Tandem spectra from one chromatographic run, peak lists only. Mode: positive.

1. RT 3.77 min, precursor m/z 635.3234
59.0628: 0.7
163.1107: 1.9
213.1614: 0.6
215.1394: 0.6
219.1760: 4.2
223.0458: 0.6
243.1731: 0.8
271.2039: 0.9
279.1150: 2.6
335.1795: 2.4
355.2051: 0.7
361.0870: 0.9
411.0708: 1.0
467.1368: 6.3
523.2025: 15.3
579.2633: 20.6
618.4413: 1.5
635.3220: 100.0

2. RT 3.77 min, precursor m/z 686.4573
113.1311: 2.0
149.0224: 23.5
167.0314: 6.4
205.0849: 6.8
261.1454: 3.6
279.1578: 37.6
391.2818: 100.0
408.3147: 3.1
686.4567: 7.9

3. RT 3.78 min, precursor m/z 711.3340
59.0622: 13.3
164.9527: 0.8
263.0018: 1.1
266.9800: 12.4
321.2328: 0.6
413.2586: 6.0
433.3663: 2.8
583.1129: 4.0
651.1272: 2.5
651.2083: 5.1
651.3316: 5.3
651.3595: 8.4
666.4160: 1.7
667.4238: 2.6
676.0769: 3.4
711.3317: 100.0

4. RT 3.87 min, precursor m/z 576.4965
95.0855: 1.1
261.2210: 1.3
279.1602: 1.1
279.2298: 31.2
280.1612: 1.3
305.2537: 1.3
333.2728: 1.1
375.3210: 1.3
389.3420: 1.1
411.3235: 1.2
415.3592: 1.1
417.3705: 1.3
461.3596: 1.7
523.4501: 7.1
541.4568: 13.2
558.4617: 1.6
559.4655: 93.4
576.4927: 100.0

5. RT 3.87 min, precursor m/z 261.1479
98.9758: 100.0
99.9807: 52.0
141.0061: 34.3
158.9962: 18.2
159.0134: 24.3
159.0410: 28.3
159.9967: 30.4
160.0310: 26.4
160.0527: 12.2
180.9768: 8.6
201.0069: 13.6

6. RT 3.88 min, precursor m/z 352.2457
73.8750: 2.1
74.0974: 100.0
279.0895: 4.0
335.2396: 1.5
335.2887: 7.4
352.2467: 47.2

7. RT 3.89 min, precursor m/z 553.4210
59.0625: 6.5
163.1236: 1.8
293.2668: 1.2
452.3446: 1.7
471.4492: 1.1
477.2435: 2.7
489.4677: 7.1
495.2385: 0.8
499.4304: 0.9
499.4496: 2.5
500.4402: 1.1
517.4629: 9.9
518.4820: 1.6
535.4738: 4.2
535.4889: 0.8
536.4159: 0.8
536.4854: 2.3
553.4200: 100.0

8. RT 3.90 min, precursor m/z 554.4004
59.0616: 9.6
147.0658: 7.9
239.2422: 12.9
341.0247: 8.3
355.0674: 19.0
371.0953: 10.9
371.1087: 8.4
385.2953: 65.2
403.3091: 84.8
494.3540: 8.9
518.4514: 9.1
518.4817: 13.3
519.3549: 10.3
519.3837: 13.3
536.4869: 9.3
537.3783: 100.0
537.4215: 9.7
537.4861: 8.3

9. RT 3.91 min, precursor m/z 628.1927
73.0484: 1.6
149.0437: 1.4
207.0309: 5.0
223.0622: 23.6
241.0721: 3.5
266.9981: 14.5
281.0495: 18.0
297.0808: 8.2
341.0169: 16.0
355.0686: 83.1
371.0998: 100.0
389.1087: 2.2
429.0852: 16.7
445.1183: 30.2
593.1540: 9.2
611.1659: 6.8
628.1922: 74.0

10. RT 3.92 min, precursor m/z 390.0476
59.0658: 20.9
88.1150: 19.1
109.1056: 17.0
150.0273: 25.0
167.0413: 15.8
279.1600: 56.8
294.9094: 28.0
297.2602: 35.2
348.9917: 22.9
349.0491: 30.5
349.0719: 66.1
349.3227: 30.5
355.0624: 30.7
355.2338: 82.1
355.2829: 100.0
371.8857: 23.6
372.3191: 36.7
373.3102: 21.0

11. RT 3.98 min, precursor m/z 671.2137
59.0627: 11.5
184.0706: 0.8
219.1703: 1.1
281.1317: 2.4
301.1362: 1.0
321.2480: 0.8
393.2937: 5.4
393.3080: 1.7
413.2667: 0.8
599.4508: 1.7
608.9043: 0.9
610.8702: 2.2
611.1388: 1.9
611.3940: 5.8
635.4208: 1.5
636.1450: 0.8
654.2836: 1.2
671.2183: 100.0

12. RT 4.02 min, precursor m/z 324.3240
86.0972: 1.3
113.0597: 0.5
149.0230: 22.7
205.0852: 8.3
263.9839: 0.8
279.0917: 2.0
279.1586: 20.8
282.1487: 0.5
307.1594: 0.6
307.1976: 0.6
307.2461: 1.4
324.3257: 100.0

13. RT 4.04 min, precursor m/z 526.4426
88.1130: 43.0
184.0730: 0.9
327.2014: 0.9
413.2634: 3.5
438.4399: 1.1
459.3776: 1.5
473.4373: 5.6
477.4073: 1.0
490.4337: 0.9
491.4388: 4.7
508.3674: 1.3
508.4145: 1.4
509.0959: 1.0
509.2139: 1.0
509.3916: 2.4
509.4436: 2.2
509.4748: 1.0
526.4442: 100.0

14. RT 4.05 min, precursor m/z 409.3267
57.0720: 1.1
71.0876: 1.9
72.0902: 0.8
113.1333: 2.4
114.1367: 0.9
121.0290: 1.0
149.0222: 42.5
150.0262: 20.4
167.0343: 7.4
168.0365: 2.2
262.1499: 2.3
279.1634: 2.5
280.1587: 6.0
391.2675: 1.1
391.3461: 1.1
391.3678: 1.2
392.2876: 48.0
409.3252: 100.0

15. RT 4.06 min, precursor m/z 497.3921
59.0643: 16.2
184.0737: 9.9
185.0813: 2.5
338.1885: 4.5
377.1286: 2.4
413.2691: 2.5
415.2550: 1.9
415.2715: 14.7
437.3840: 3.9
444.3793: 2.6
453.2718: 11.8
479.3947: 2.0
479.4389: 5.4
480.4098: 5.4
497.3950: 100.0

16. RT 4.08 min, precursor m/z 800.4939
59.0628: 4.3
149.0245: 3.3
150.0304: 0.9
184.0707: 1.0
261.1478: 1.2
280.1656: 1.6
391.2793: 6.3
392.2870: 12.4
393.2886: 7.2
409.3220: 1.4
410.2832: 0.9
413.2691: 1.7
414.2653: 2.0
414.2787: 0.8
696.3881: 0.8
738.2369: 0.8
740.3422: 0.7
800.4918: 100.0

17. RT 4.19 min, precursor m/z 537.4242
59.0634: 13.6
281.0513: 0.6
282.0475: 0.9
337.2097: 1.1
477.3197: 3.1
519.3993: 0.9
519.4657: 0.6
519.4828: 0.7
520.1369: 0.6
520.4156: 0.6
537.4204: 100.0

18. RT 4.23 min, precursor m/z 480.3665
88.0737: 2.2
88.1124: 100.0
89.1154: 45.8
153.0588: 9.7
167.9926: 12.6
207.0302: 2.5
215.1409: 4.3
245.2112: 2.7
308.2352: 3.1
378.2798: 2.3
392.2975: 14.4
420.3595: 4.8
445.3578: 3.7
445.3816: 6.2
462.2439: 3.8
462.3707: 11.3
463.1349: 6.3
463.3850: 15.7

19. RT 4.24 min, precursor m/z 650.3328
88.1101: 1.6
117.0107: 1.8
135.0593: 2.0
184.0780: 2.3
301.1400: 11.2
372.3083: 4.3
372.3315: 3.2
413.2625: 2.3
413.2754: 3.4
523.4487: 3.8
577.2236: 4.0
577.2457: 5.2
577.2707: 7.4
590.4091: 5.4
603.3029: 8.3
632.5016: 4.2
633.3068: 100.0
633.5043: 12.7

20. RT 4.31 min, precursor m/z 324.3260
86.0972: 1.4
149.0228: 18.9
205.0835: 6.7
279.0904: 1.0
279.1581: 14.6
289.1686: 0.5
307.1764: 0.8
307.2393: 1.0
324.3249: 100.0

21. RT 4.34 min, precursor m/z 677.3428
59.0626: 7.3
398.2885: 0.5
543.3545: 0.7
543.3864: 0.9
579.5389: 1.3
615.2002: 1.2
616.1794: 3.9
617.1770: 38.2
617.3983: 2.1
617.4384: 8.2
619.3085: 1.0
619.3881: 1.7
636.3841: 0.5
677.3470: 100.0

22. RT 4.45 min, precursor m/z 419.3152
57.0729: 4.2
65.0439: 1.5
71.0876: 8.5
85.1026: 6.1
127.1482: 11.4
149.0225: 40.9
167.0327: 5.9
251.2365: 1.9
252.2442: 1.3
275.1657: 10.8
293.1708: 14.1
331.2961: 1.5
400.9113: 1.2
401.3422: 2.1
401.3763: 5.4
402.3062: 1.9
402.3241: 1.6
419.3157: 100.0

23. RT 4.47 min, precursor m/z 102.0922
57.0723: 1.0
60.0467: 100.0
60.0834: 10.7
61.0674: 1.4
84.0807: 1.2
102.0917: 66.5

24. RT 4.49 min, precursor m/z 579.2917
301.1404: 100.0
515.4914: 1.4
525.4670: 2.2
526.4688: 1.1
543.4714: 2.9
544.4787: 2.3
561.4894: 7.4
562.4895: 10.5
579.2924: 21.6

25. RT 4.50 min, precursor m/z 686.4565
113.1310: 2.1
149.0227: 24.8
167.0323: 6.3
205.0859: 6.9
261.1492: 3.0
279.1578: 32.9
296.1801: 1.2
391.2809: 100.0
408.3097: 5.9
686.4610: 16.2

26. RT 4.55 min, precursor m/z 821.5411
219.1732: 8.8
350.1700: 26.3
431.2353: 1.2
512.2692: 1.3
568.3339: 24.3
730.4251: 0.9
762.4695: 0.7
786.4969: 66.9
804.5146: 7.6
821.5315: 100.0

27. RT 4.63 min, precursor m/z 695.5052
512.4404: 12.8
580.5383: 7.0
636.4324: 18.7
693.2950: 0.9
695.5041: 100.0

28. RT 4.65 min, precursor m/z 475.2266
147.0190: 5.1
147.1160: 2.1
148.0217: 3.3
149.0267: 1.9
165.0282: 2.0
306.0374: 2.3
307.0391: 2.7
335.1725: 4.0
361.1012: 2.7
362.0908: 2.0
362.1068: 2.1
363.0970: 4.7
363.1956: 3.2
417.1622: 7.3
418.1613: 31.3
419.1620: 100.0
419.2568: 2.5
475.2237: 71.9

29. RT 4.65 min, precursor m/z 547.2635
59.0638: 9.7
74.0996: 1.0
157.0856: 2.5
209.1214: 1.7
350.1446: 0.7
366.9104: 2.2
413.2586: 2.4
489.2444: 1.7
502.9440: 3.5
530.3709: 1.8
530.4230: 1.8
547.2714: 100.0

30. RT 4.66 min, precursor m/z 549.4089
119.0880: 3.2
133.0985: 3.5
147.1138: 3.8
159.1181: 2.6
187.1552: 2.5
197.1364: 2.9
204.9812: 4.1
208.1275: 2.5
283.2007: 3.1
317.0994: 10.1
361.2509: 3.3
377.0855: 3.4
469.3218: 2.5
489.2297: 4.3
489.2531: 12.0
489.2867: 3.1
532.4044: 2.7
549.4028: 100.0

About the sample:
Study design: Serum from people with fatty liver disease (NAFLD/NASH) was collected at baseline and after 1 and 12 months of subcutaneous leptin treatment. The study asks how the serum metabolome changes during leptin administration.
Run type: pooled QC
Method: positive mode QTOF
Project: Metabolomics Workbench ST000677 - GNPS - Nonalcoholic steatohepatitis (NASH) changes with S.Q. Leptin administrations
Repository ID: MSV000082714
